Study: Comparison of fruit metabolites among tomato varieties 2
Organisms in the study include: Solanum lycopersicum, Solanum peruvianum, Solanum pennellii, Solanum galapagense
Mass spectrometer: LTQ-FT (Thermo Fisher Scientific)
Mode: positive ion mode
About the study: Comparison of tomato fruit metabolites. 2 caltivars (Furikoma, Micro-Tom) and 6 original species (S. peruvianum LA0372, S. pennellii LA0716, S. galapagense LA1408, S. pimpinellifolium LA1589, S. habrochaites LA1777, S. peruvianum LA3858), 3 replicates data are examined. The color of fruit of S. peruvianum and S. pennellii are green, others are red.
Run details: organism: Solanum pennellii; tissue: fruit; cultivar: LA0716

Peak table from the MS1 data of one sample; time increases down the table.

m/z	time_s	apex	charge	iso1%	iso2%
505.127	1283	7.8e4	-	-	-
142.098	1283	6.1e4	-	-	-
427.191	1283	5.1e4	-	-	-
377.042	1283	4.8e4	-	-	-
609.271	1285	4.5e4	-	-	-
935.486	1285	3.0e4	-	-	-
652.406	1285	2.0e4	-	-	-
1118.729	1285	1.8e4	-	-	-
592.385	1287	7.9e4	1	37	-
371.206	1287	4.4e4	-	-	-
487.182	1287	4.2e4	-	-	-
554.780	1287	2.7e4	-	-	-
1081.546	1289	1.2e5	1	65	-
1048.537	1289	9.2e4	1	56	-
182.190	1289	4.6e4	-	-	-
540.613	1289	4.5e4	3	72	-
553.792	1289	3.3e4	-	-	-
1048.501	1289	1.5e4	-	-	-
592.374	1289	1.2e4	-	-	-
395.155	1290	1.1e5	-	-	-
524.771	1290	6.6e4	2	72	-
578.407	1290	3.6e4	-	-	-
372.209	1290	2.0e4	-	-	-
597.800	1290	1.9e4	-	-	-
480.762	1290	1.5e4	-	-	-
810.884	1290	1.2e4	-	-	-
524.763	1290	1.2e4	-	-	-
561.790	1292	9.8e4	2	61	-
1122.575	1292	9.0e4	-	-	-
377.042	1292	5.0e4	-	-	-
412.182	1292	2.5e4	-	-	-
610.275	1292	2.0e4	-	-	-
517.135	1292	2.0e4	-	-	-
469.355	1292	1.6e4	-	-	-
604.790	1294	4.2e4	-	-	-
1032.579	1294	3.1e4	-	-	-
235.182	1294	3.0e4	-	-	-
143.118	1294	1.8e4	-	-	-
474.359	1296	2.0e4	-	-	-
757.223	1297	8.9e4	-	-	-
479.119	1297	7.2e4	-	-	-
377.042	1297	4.8e4	-	-	-
781.264	1297	3.0e4	-	-	-
1101.702	1297	2.8e4	-	-	-
380.033	1299	9.7e4	-	-	-
1213.598	1299	9.0e4	1	60	-
757.442	1299	8.1e4	-	-	-
607.298	1299	7.0e4	-	-	-
577.395	1299	6.5e4	-	-	-
266.233	1299	3.0e4	-	-	-
487.167	1301	3.7e4	-	-	-
627.812	1301	3.6e4	-	-	-
343.104	1303	4.8e4	-	-	-
1030.530	1303	2.2e4	-	-	-
554.293	1304	1.7e5	2	45	-
472.346	1304	1.7e5	-	-	-
464.752	1304	1.4e5	-	-	-
928.507	1304	1.2e5	-	-	-
796.461	1304	9.6e4	-	-	-
599.314	1306	6.2e4	-	-	-
489.140	1308	1.0e5	-	-	-
525.287	1308	8.2e4	-	-	-
435.747	1310	1.8e5	2	88	-
738.447	1310	1.5e5	-	-	-
619.214	1310	1.2e5	-	-	-
450.757	1311	1.4e5	-	-	-
525.792	1311	1.0e5	-	-	-
450.751	1311	7.7e4	-	-	-
415.344	1313	1.5e5	-	-	-
739.460	1313	1.4e5	-	-	-
539.610	1313	1.1e5	-	-	-
1033.424	1313	5.3e4	-	-	-
142.098	1315	8.3e4	-	-	-
1064.562	1317	1.3e5	1	69	-
487.172	1319	1.5e5	-	-	-
465.758	1321	1.8e5	-	-	-
436.754	1325	1.7e5	-	-	-
690.339	1328	1.8e5	3	177	-
1034.668	1330	1.8e5	-	-	-
295.102	1330	1.8e5	-	-	-
740.457	1330	1.4e5	-	-	-
517.746	1330	1.3e5	-	-	-
872.498	1332	1.1e5	-	-	-
546.774	1336	1.3e5	-	-	-
1032.559	1341	5.9e4	-	-	-
789.436	1345	1.5e5	-	-	-
1195.588	1345	4.1e4	-	-	-
1198.611	1345	3.6e4	-	-	-
1358.218	1346	1.1e5	-	-	-
1047.550	1346	7.8e4	1	65	-
142.098	1348	8.9e4	-	-	-
489.142	1350	1.0e5	-	-	-
842.498	1350	4.6e4	-	-	-
1062.558	1350	2.9e4	-	-	-
142.098	1352	8.9e4	-	-	-
722.452	1352	4.7e4	-	-	-
930.515	1352	4.0e4	-	-	-
739.430	1352	2.6e4	-	-	-
919.495	1353	1.7e5	1	39	-
412.182	1353	3.2e4	-	-	-
